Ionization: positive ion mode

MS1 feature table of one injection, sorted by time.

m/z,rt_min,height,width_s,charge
553.537,15.75,1.1e2,8,-
186.979,15.75,8.3e1,5,-
790.566,15.75,5.9e1,13,-
435.363,15.75,5.5e1,4,-
448.376,15.75,5.3e1,6,-
668.267,15.75,5.1e1,4,-
549.502,15.75,1.3e2,30,-
642.549,15.75,1.1e2,5,-
660.618,15.75,8.8e1,14,-
593.568,15.75,8.5e1,4,-
473.366,15.75,6.6e1,3,-
501.399,15.75,6.1e1,8,-
625.618,15.75,5.1e1,4,-
393.308,15.75,4.8e1,7,-
352.299,15.75,3.6e1,3,-
523.481,15.76,1.2e2,4,-
616.565,15.76,1.2e2,5,-
509.475,15.76,1.2e2,47,-
498.494,15.76,1.1e2,9,-
561.495,15.76,1.1e2,11,-
626.546,15.76,7.8e1,7,-
640.560,15.76,7.0e1,7,-
489.406,15.76,7.0e1,10,-
336.289,15.76,6.1e1,3,-
439.384,15.76,5.3e1,4,-
610.501,15.76,4.3e1,7,-
602.540,15.77,1.4e2,3,-
614.473,15.77,1.2e2,5,-
397.209,15.77,1.1e2,11,-
577.535,15.77,1.1e2,5,-
423.345,15.77,9.8e1,9,-
589.530,15.77,9.6e1,16,-
603.540,15.77,9.1e1,2,-
481.434,15.77,8.3e1,24,-
635.601,15.77,7.5e1,11,-
451.385,15.77,7.4e1,10,-
555.442,15.77,6.5e1,7,-
599.511,15.77,6.4e1,4,-
450.389,15.77,6.3e1,13,-
365.275,15.77,5.2e1,3,-
514.519,15.77,4.5e1,7,-
528.537,15.77,4.2e1,12,-
673.623,15.77,3.8e1,6,-
322.296,15.77,3.5e1,6,-
620.585,15.78,1.4e2,7,-
628.527,15.78,1.2e2,5,-
464.410,15.78,7.0e1,6,-
149.025,15.78,5.5e1,28,-
663.444,15.78,5.3e1,9,-
392.297,15.78,4.5e1,4,-
556.446,15.79,1.3e2,2,-
504.432,15.79,9.7e1,4,-
568.568,15.79,9.6e1,6,-
543.443,15.79,7.1e1,5,-
463.393,15.79,7.0e1,6,-
291.252,15.79,5.6e1,36,-
575.402,15.79,5.2e1,13,-
102.094,15.79,3.6e1,4,-
444.332,15.79,3.5e1,5,-
512.504,15.80,1.3e2,52,-
485.376,15.80,9.0e1,9,-
449.368,15.80,8.4e1,14,-
601.524,15.80,8.3e1,4,-
581.569,15.80,8.2e1,8,-
435.355,15.80,7.3e1,10,-
363.275,15.80,6.4e1,9,-
672.620,15.80,5.5e1,9,-
396.214,15.80,5.4e1,7,-
637.637,15.80,5.2e1,6,-
217.105,15.80,5.0e1,14,-
371.273,15.80,4.9e1,5,-
702.663,15.80,4.8e1,5,-
675.635,15.80,4.2e1,9,-
938.576,15.80,3.5e1,5,-
658.502,15.80,1.3e2,6,-
692.622,15.80,1.0e2,4,-
630.567,15.80,9.3e1,5,-
607.576,15.80,8.5e1,7,-
470.460,15.80,7.5e1,17,-
433.341,15.80,6.1e1,12,-
623.611,15.80,5.6e1,4,-
462.387,15.80,5.4e1,3,-
678.231,15.80,5.2e1,11,-
597.601,15.80,5.0e1,7,-
532.470,15.81,1.3e2,9,-
466.414,15.81,1.1e2,10,-
587.488,15.81,9.3e1,4,-
746.543,15.81,8.3e1,13,-
422.357,15.81,7.2e1,17,-
396.221,15.81,6.8e1,7,-
411.352,15.81,6.3e1,7,-
937.556,15.81,5.5e1,7,1
245.883,15.81,4.6e1,6,-
474.387,15.81,4.1e1,3,-
434.356,15.81,4.1e1,4,-
702.675,15.81,3.7e1,5,-
581.555,15.82,9.4e1,14,-
504.437,15.82,9.2e1,6,-
662.636,15.82,8.9e1,18,1
366.315,15.82,8.8e1,21,-
447.352,15.82,8.5e1,13,-
629.526,15.82,8.0e1,6,-
646.609,15.82,7.7e1,5,-
391.283,15.82,7.5e1,10,-
502.424,15.82,7.3e1,6,-
284.907,15.82,7.0e1,5,-
436.371,15.82,6.7e1,6,-
540.424,15.82,6.4e1,10,-
399.304,15.82,6.2e1,9,-
426.393,15.82,5.5e1,8,-
393.314,15.82,5.1e1,6,-
100.013,15.82,4.5e1,8,-
406.925,15.83,1.4e2,9,-
598.511,15.83,1.1e2,4,-
616.445,15.83,8.8e1,18,-
527.418,15.83,8.8e1,22,-
484.474,15.83,8.8e1,12,-
517.433,15.83,8.5e1,16,-
479.424,15.83,8.5e1,6,-
600.442,15.83,8.0e1,8,-
647.599,15.83,7.0e1,9,-
716.541,15.83,6.6e1,4,-
657.551,15.83,6.5e1,3,-
633.580,15.83,6.4e1,5,-
455.346,15.83,6.1e1,3,-
462.394,15.83,5.7e1,8,-
669.560,15.83,5.7e1,5,-
442.425,15.83,5.3e1,5,-
486.494,15.83,4.3e1,16,-
336.300,15.83,4.2e1,4,-
354.281,15.83,4.0e1,3,-
354.190,15.83,3.9e1,5,-
521.466,15.84,1.3e2,21,-
542.428,15.84,1.1e2,7,-
596.586,15.84,1.0e2,13,-
824.536,15.84,9.3e1,8,-
243.886,15.84,8.7e1,7,-
487.361,15.84,8.4e1,8,-
676.642,15.84,7.2e1,5,-
499.395,15.84,7.1e1,5,-
631.573,15.84,6.4e1,3,-
453.401,15.84,6.4e1,18,-
703.525,15.84,6.0e1,4,-
439.385,15.84,5.8e1,4,-
790.565,15.84,5.4e1,5,-
282.276,15.84,4.2e1,9,-
367.316,15.84,3.9e1,8,-
498.490,15.85,1.3e2,46,-
547.485,15.85,1.1e2,23,-
511.486,15.85,1.0e2,9,-
605.556,15.85,1.0e2,10,-
612.507,15.85,9.4e1,4,-
497.475,15.85,9.3e1,6,-
490.419,15.85,8.9e1,24,-
659.501,15.85,7.5e1,10,-
513.407,15.85,7.4e1,10,-
619.576,15.85,7.0e1,3,-
672.626,15.85,5.4e1,5,-
528.530,15.85,5.4e1,9,-
704.673,15.85,4.8e1,13,-
349.277,15.85,4.6e1,5,-
673.521,15.85,4.3e1,5,-
351.270,15.85,4.0e1,5,-
829.492,15.85,3.8e1,4,-
535.480,15.86,1.3e2,8,-
523.483,15.86,1.3e2,27,-
636.619,15.86,1.1e2,22,-
609.585,15.86,7.2e1,7,-
408.357,15.86,6.2e1,8,-
556.569,15.86,4.2e1,16,-
355.287,15.86,3.9e1,8,-
286.912,15.86,3.8e1,3,-
544.467,15.86,1.0e2,14,-
509.467,15.86,1.0e2,2,-
702.516,15.86,9.4e1,8,-
824.525,15.86,9.2e1,7,-
519.452,15.86,9.2e1,26,-
746.536,15.86,7.6e1,5,1
467.418,15.86,7.0e1,5,-
456.447,15.86,6.0e1,3,-
781.506,15.86,3.6e1,8,-
584.491,15.87,1.1e2,5,-
671.566,15.87,5.4e1,7,-
682.594,15.87,5.3e1,4,-
673.614,15.87,4.9e1,4,-
630.459,15.87,4.7e1,6,-
583.460,15.87,4.5e1,2,-
675.623,15.87,4.5e1,3,-
658.492,15.88,1.3e2,11,-
579.542,15.88,1.2e2,11,-
586.513,15.88,1.0e2,7,-
363.266,15.88,7.7e1,8,-
463.384,15.88,7.5e1,6,-
674.639,15.88,7.1e1,9,-
583.573,15.88,4.5e1,5,-
620.594,15.89,1.3e2,21,-
658.501,15.89,1.2e2,6,-
503.411,15.89,8.2e1,15,-
555.554,15.89,7.8e1,32,-
479.415,15.89,7.5e1,7,-
499.386,15.89,7.4e1,5,-
313.233,15.89,5.8e1,11,-
678.241,15.89,5.6e1,5,-
446.336,15.89,5.5e1,8,-
434.350,15.89,4.8e1,5,-
145.958,15.89,4.4e1,6,-
384.340,15.89,3.7e1,6,-
525.503,15.90,1.2e2,26,-
452.395,15.90,1.1e2,19,-
505.438,15.90,8.7e1,19,-
581.563,15.90,8.4e1,7,-
493.440,15.90,7.6e1,2,-
533.373,15.90,6.5e1,8,-
513.506,15.90,5.6e1,18,-
686.637,15.90,4.4e1,3,-
480.430,15.91,1.2e2,3,-
577.534,15.91,1.1e2,7,-
617.557,15.91,9.0e1,5,-
465.404,15.91,8.5e1,6,-
664.653,15.91,8.0e1,7,-
450.392,15.91,6.5e1,5,-
933.616,15.91,6.0e1,3,-
322.293,15.91,4.1e1,12,-
458.350,15.91,3.5e1,5,-
551.514,15.91,1.4e2,15,-
607.577,15.91,8.7e1,4,-
497.468,15.91,8.7e1,6,-
678.663,15.91,7.8e1,3,-
459.347,15.91,7.5e1,4,-
780.511,15.91,7.0e1,15,-
499.378,15.91,6.9e1,5,-
790.565,15.91,6.1e1,8,-
625.631,15.91,5.6e1,3,-
474.386,15.91,5.6e1,10,-
365.287,15.91,5.6e1,6,-
245.880,15.91,5.2e1,4,-
500.500,15.91,4.4e1,5,-
565.526,15.92,1.4e2,6,-
634.607,15.92,1.2e2,18,-
558.483,15.92,1.1e2,14,-
646.605,15.92,1.1e2,31,-
485.368,15.92,1.0e2,5,-
598.498,15.92,1.0e2,18,-
243.883,15.92,9.1e1,22,-
630.579,15.92,9.0e1,29,-
411.353,15.92,8.6e1,3,-
436.369,15.92,7.3e1,4,-
639.268,15.92,6.6e1,8,-
425.364,15.92,6.1e1,16,-
433.346,15.92,5.9e1,5,-
541.546,15.92,5.7e1,4,-
354.280,15.92,4.6e1,4,-
573.467,15.93,1.2e2,5,-
438.375,15.93,1.2e2,26,-
464.403,15.93,9.7e1,10,-
484.482,15.93,7.9e1,14,-
676.634,15.93,6.6e1,3,-
380.212,15.93,4.2e1,7,-
412.366,15.93,3.8e1,2,-
686.197,15.93,3.6e1,4,-
1118.369,15.93,3.5e1,4,-
594.582,15.94,1.4e2,5,-
591.537,15.94,1.2e2,14,-
631.565,15.94,7.3e1,3,-
377.300,15.94,7.3e1,10,-
640.551,15.94,6.8e1,5,-
682.626,15.94,5.5e1,4,-
471.361,15.94,5.0e1,7,-
469.446,15.94,4.8e1,4,-
581.463,15.94,4.6e1,5,-
809.556,15.94,3.7e1,5,-
480.436,15.95,1.2e2,19,-
572.430,15.95,1.2e2,4,-
509.466,15.95,1.0e2,18,-
660.611,15.95,9.6e1,9,-
505.431,15.95,8.6e1,9,-
674.626,15.95,8.3e1,8,-
568.456,15.95,7.1e1,12,-
672.615,15.95,5.9e1,4,-
352.301,15.95,5.1e1,3,-
716.535,15.95,5.0e1,5,-
485.472,15.95,4.1e1,4,-
679.234,15.95,4.0e1,3,-
282.272,15.95,4.0e1,5,-
781.507,15.95,3.9e1,3,-
322.289,15.95,3.7e1,4,-
565.538,15.96,1.3e2,5,-
423.346,15.96,1.0e2,6,-
644.592,15.96,9.8e1,11,-
507.456,15.96,9.6e1,28,-
611.469,15.96,8.9e1,8,-
476.402,15.96,8.1e1,24,-
541.539,15.96,6.9e1,7,-
659.511,15.96,6.8e1,3,-
284.910,15.96,6.2e1,19,-
649.609,15.96,5.9e1,5,-
460.356,15.96,5.3e1,15,-
291.249,15.96,5.3e1,10,-
512.401,15.97,1.2e2,26,-
648.622,15.97,1.1e2,10,-
535.490,15.97,1.1e2,4,-
610.612,15.97,8.6e1,6,-
504.442,15.97,7.9e1,14,-
631.579,15.97,6.7e1,4,-
637.608,15.97,6.0e1,5,-
409.352,15.97,5.0e1,10,-
624.629,15.97,9.2e1,4,-
545.462,15.97,8.3e1,8,-
391.280,15.97,7.7e1,3,-
501.398,15.97,7.5e1,10,-
638.635,15.97,7.2e1,8,-
450.387,15.97,6.8e1,4,-
415.295,15.97,6.8e1,10,-
668.587,15.97,6.8e1,7,-
533.361,15.97,6.5e1,8,-
684.611,15.97,5.5e1,5,-
555.437,15.97,5.3e1,4,-
409.344,15.97,5.0e1,6,-
651.642,15.97,4.6e1,4,-
813.487,15.97,4.6e1,5,-
525.370,15.97,4.4e1,3,-
744.552,15.97,4.0e1,3,-
442.424,15.97,3.9e1,9,-
472.370,15.97,3.8e1,8,-
622.605,15.98,1.3e2,19,-
556.441,15.98,1.3e2,22,-
561.500,15.98,1.1e2,9,-
539.520,15.98,1.1e2,15,-
607.574,15.98,8.6e1,5,-
451.389,15.98,7.7e1,3,-
473.363,15.98,7.3e1,6,-
688.655,15.98,5.5e1,11,-
215.127,15.98,3.8e1,6,-
452.392,15.99,1.0e2,7,-
671.254,15.99,7.8e1,7,-
655.260,15.99,7.7e1,5,1
411.351,15.99,7.1e1,17,-
517.437,15.99,6.9e1,8,-
542.547,15.99,5.5e1,19,-
1245.541,15.99,4.7e1,4,-
527.523,15.99,4.7e1,4,-
652.549,15.99,4.4e1,5,-
528.537,15.99,4.4e1,4,-
506.459,16.00,1.2e2,6,-
579.540,16.00,1.1e2,4,-
581.556,16.00,1.1e2,14,-
707.476,16.00,6.3e1,13,-
661.224,16.00,6.1e1,5,-
611.615,16.00,4.1e1,6,-
396.330,16.01,1.3e2,29,-
518.451,16.01,1.2e2,4,-
702.524,16.01,1.2e2,19,-
589.518,16.01,1.0e2,5,-
447.360,16.01,9.3e1,3,-
559.475,16.01,8.4e1,8,-
312.316,16.01,8.2e1,7,-
658.604,16.01,7.2e1,10,-
429.310,16.01,6.7e1,4,-
293.279,16.01,6.4e1,5,-
365.277,16.01,5.4e1,6,-
457.340,16.01,5.3e1,6,-
458.348,16.01,4.4e1,6,-
145.955,16.01,4.1e1,7,-
335.275,16.02,1.1e2,33,-
575.515,16.02,1.0e2,12,-
650.633,16.02,9.4e1,13,-
545.459,16.02,8.7e1,4,-
530.453,16.02,8.5e1,8,-
513.402,16.02,8.0e1,12,-
621.596,16.02,7.8e1,14,-
435.357,16.02,7.7e1,12,-
473.352,16.02,7.3e1,10,-
273.166,16.02,7.0e1,39,-
663.446,16.02,5.9e1,9,-
666.660,16.02,5.1e1,5,-
716.551,16.02,5.0e1,6,-
217.104,16.02,4.8e1,4,-
575.401,16.02,3.4e1,4,-
636.620,16.02,1.0e2,8,-
596.590,16.02,1.0e2,12,-
664.645,16.02,8.9e1,16,-
497.472,16.02,8.1e1,6,-
747.561,16.02,4.9e1,10,-
355.286,16.02,4.9e1,11,-
597.608,16.02,4.4e1,5,-
667.572,16.02,4.0e1,6,-
577.529,16.03,1.4e2,14,-
480.427,16.03,1.2e2,5,-
521.471,16.03,1.1e2,5,-
644.578,16.03,1.0e2,5,-
451.379,16.03,9.3e1,4,-
486.377,16.03,5.3e1,5,-
687.220,16.03,5.2e1,5,-
393.312,16.03,5.0e1,10,-
349.288,16.03,4.7e1,4,-
684.201,16.03,4.2e1,4,-
375.268,16.03,3.7e1,10,-
535.489,16.04,1.1e2,4,-
478.423,16.04,9.7e1,13,-
443.329,16.04,7.9e1,8,-
